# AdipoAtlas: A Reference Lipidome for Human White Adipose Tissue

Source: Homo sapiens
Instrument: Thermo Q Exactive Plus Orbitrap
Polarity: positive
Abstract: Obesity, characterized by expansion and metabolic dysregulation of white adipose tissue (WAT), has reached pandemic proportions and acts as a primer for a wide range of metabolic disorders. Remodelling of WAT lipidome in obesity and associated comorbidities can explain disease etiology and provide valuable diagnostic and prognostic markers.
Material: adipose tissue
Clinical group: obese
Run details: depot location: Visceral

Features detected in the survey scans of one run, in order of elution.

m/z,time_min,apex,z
105.954,49.30,3.4e7,-
145.979,49.31,2.5e6,-
100.076,49.34,3.3e6,-
103.132,49.35,1.3e7,1
103.956,49.36,7.7e7,-
131.962,49.36,8.9e6,-
100.076,49.36,4.0e6,-
105.954,49.36,3.4e7,-
158.027,49.36,2.1e7,-
121.966,49.36,1.8e7,-
123.965,49.36,9.0e6,-
144.979,49.38,2.5e6,-
131.962,49.39,8.1e6,-
145.979,49.39,2.5e6,-
103.956,49.40,7.3e7,-
105.954,49.40,3.2e7,-
118.087,49.40,2.8e6,-
133.960,49.41,4.1e6,-
103.956,49.42,6.4e7,-
158.027,49.45,1.9e7,-
121.966,49.45,1.7e7,-
123.965,49.46,8.3e6,-
103.956,49.48,6.7e7,-
105.954,49.51,3.2e7,-
147.984,49.51,5.9e6,-
118.087,49.51,2.8e6,-
121.967,49.53,1.3e7,-
123.965,49.54,7.7e6,-
103.956,49.55,6.8e7,-
158.027,49.57,1.9e7,-
123.965,49.57,8.1e6,-
215.089,49.57,1.9e6,-
105.954,49.59,3.0e7,-
131.962,49.59,7.9e6,-
100.076,49.59,3.9e6,-
103.956,49.61,6.3e7,-
166.011,49.61,6.3e6,-
103.132,49.62,1.4e7,-
103.956,49.62,6.6e7,-
131.962,49.62,7.6e6,-
100.076,49.67,3.9e6,-
118.065,49.67,2.2e6,-
103.956,49.68,5.9e7,-
105.954,49.68,2.7e7,-
123.965,49.70,7.3e6,-
131.962,49.71,7.3e6,-
144.979,49.72,1.9e6,-
103.956,49.74,6.1e7,-
118.065,49.75,2.1e6,-
105.954,49.78,2.8e7,-
158.027,49.78,1.9e7,-
121.966,49.78,1.4e7,-
118.087,49.78,3.0e6,-
125.986,49.79,2.4e6,-
100.076,49.80,3.8e6,-
123.965,49.81,7.3e6,-
133.960,49.81,3.4e6,-
103.956,49.82,5.3e7,1
158.027,49.84,1.9e7,-
141.000,49.84,6.2e6,-
100.076,49.86,3.7e6,-
131.962,49.87,6.1e6,-
103.956,49.87,5.4e7,-
103.132,49.90,1.4e7,-
103.132,49.92,1.5e7,-
105.954,49.94,2.3e7,-
158.027,49.94,2.0e7,-
133.960,49.94,3.1e6,-
123.965,49.95,6.3e6,-
125.986,49.95,2.2e6,-
118.087,49.96,3.0e6,-
158.027,49.98,1.9e7,1
100.076,49.99,3.9e6,-
131.962,50.00,6.0e6,-
103.956,50.01,5.2e7,-
118.065,50.01,2.1e6,-
147.984,50.02,4.3e6,-
214.085,50.04,1.9e6,-
146.980,50.05,9.3e7,-
121.966,50.08,1.3e7,-
103.956,50.09,4.9e7,-
146.980,50.11,8.8e7,1
105.954,50.11,2.2e7,-
121.966,50.13,1.1e7,-
123.965,50.13,5.7e6,-
100.076,50.13,4.0e6,-
103.956,50.14,4.8e7,1
131.962,50.14,5.4e6,-
118.087,50.16,3.0e6,-
105.954,50.17,1.9e7,-
166.011,50.18,4.7e6,-
103.956,50.19,4.6e7,-
158.027,50.19,2.0e7,1
118.065,50.21,2.1e6,-
131.962,50.22,5.2e6,-
147.984,50.23,4.3e6,-
103.956,50.25,4.2e7,-
123.965,50.25,5.1e6,-
103.956,50.29,4.4e7,-
158.027,50.30,1.9e7,-
121.966,50.30,1.1e7,-
123.965,50.32,5.3e6,-
147.984,50.32,3.5e6,-
118.087,50.32,3.0e6,-
105.954,50.33,1.7e7,-
121.966,50.34,1.0e7,-
103.956,50.35,4.3e7,-
158.027,50.35,1.9e7,-
131.962,50.35,4.8e6,-
147.984,50.36,3.6e6,-
105.954,50.37,1.9e7,-
121.966,50.38,1.0e7,-
118.087,50.38,2.8e6,-
125.986,50.38,1.9e6,-
121.966,50.41,9.6e6,-
158.027,50.43,1.9e7,1
103.956,50.45,4.1e7,-
100.076,50.45,3.8e6,-
118.087,50.49,2.8e6,-
158.027,50.51,1.8e7,-
105.954,50.51,1.6e7,-
100.076,50.53,3.6e6,-
118.087,50.57,2.9e6,-
103.956,50.59,3.8e7,-
131.962,50.59,4.7e6,-
158.027,50.60,2.0e7,1
121.966,50.60,9.4e6,-
100.076,50.64,3.8e6,-
118.087,50.64,3.0e6,-
146.980,50.64,6.7e7,1
118.065,50.64,1.9e6,-
103.956,50.66,3.6e7,-
121.966,50.66,9.0e6,-
158.027,50.67,1.8e7,-
123.965,50.67,4.7e6,-
105.954,50.69,1.4e7,-
103.956,50.70,3.4e7,-
103.132,50.72,1.4e7,-
147.984,50.72,3.1e6,-
100.076,50.73,3.9e6,-
103.956,50.76,3.5e7,-
105.954,50.76,1.6e7,-
121.966,50.76,7.9e6,-
146.980,50.78,6.2e7,-
103.132,50.78,1.4e7,-
123.965,50.79,3.9e6,-
100.076,50.80,3.7e6,-
214.085,50.81,1.9e6,-
158.027,50.82,2.0e7,-
105.954,50.82,1.6e7,-
131.962,50.82,4.1e6,-
133.960,50.82,2.0e6,-
121.966,50.83,8.4e6,-
103.132,50.83,1.3e7,-
131.962,50.84,3.8e6,-
118.065,50.84,2.0e6,-
100.076,50.85,3.5e6,-
158.027,50.87,1.9e7,-
100.076,50.88,3.3e6,-
146.980,50.89,6.0e7,-
105.954,50.89,1.4e7,-
100.076,50.89,3.8e6,-
123.965,50.90,3.8e6,-
158.027,50.92,1.8e7,1
118.065,50.94,2.0e6,-
103.956,50.96,3.1e7,1
158.027,50.96,2.0e7,1
121.966,50.96,7.9e6,-
131.962,50.96,3.4e6,-
118.087,50.96,3.1e6,-
147.984,50.98,2.6e6,-
164.013,50.99,7.0e6,-
166.011,51.00,3.2e6,-
105.954,51.02,1.3e7,-
121.966,51.02,6.8e6,-
100.076,51.02,3.7e6,-
131.962,51.02,3.3e6,-
105.954,51.08,1.3e7,-
158.027,51.10,1.8e7,1
215.089,51.10,1.9e6,-
103.956,51.11,2.7e7,-
121.966,51.12,7.1e6,-
147.984,51.13,2.5e6,-
131.962,51.14,3.0e6,-
103.956,51.15,2.8e7,-
100.076,51.15,3.6e6,-
118.087,51.16,2.8e6,-
118.065,51.16,2.1e6,-
145.986,51.17,5.3e6,-
103.132,51.18,1.4e7,-
164.013,51.18,5.9e6,-
131.962,51.20,3.2e6,1
146.980,51.21,5.3e7,-
100.076,51.21,3.7e6,-
166.011,51.21,2.7e6,-
103.956,51.22,2.7e7,-
131.962,51.22,3.3e6,-
158.027,51.23,1.8e7,-
123.965,51.23,3.2e6,-
118.087,51.25,3.0e6,-
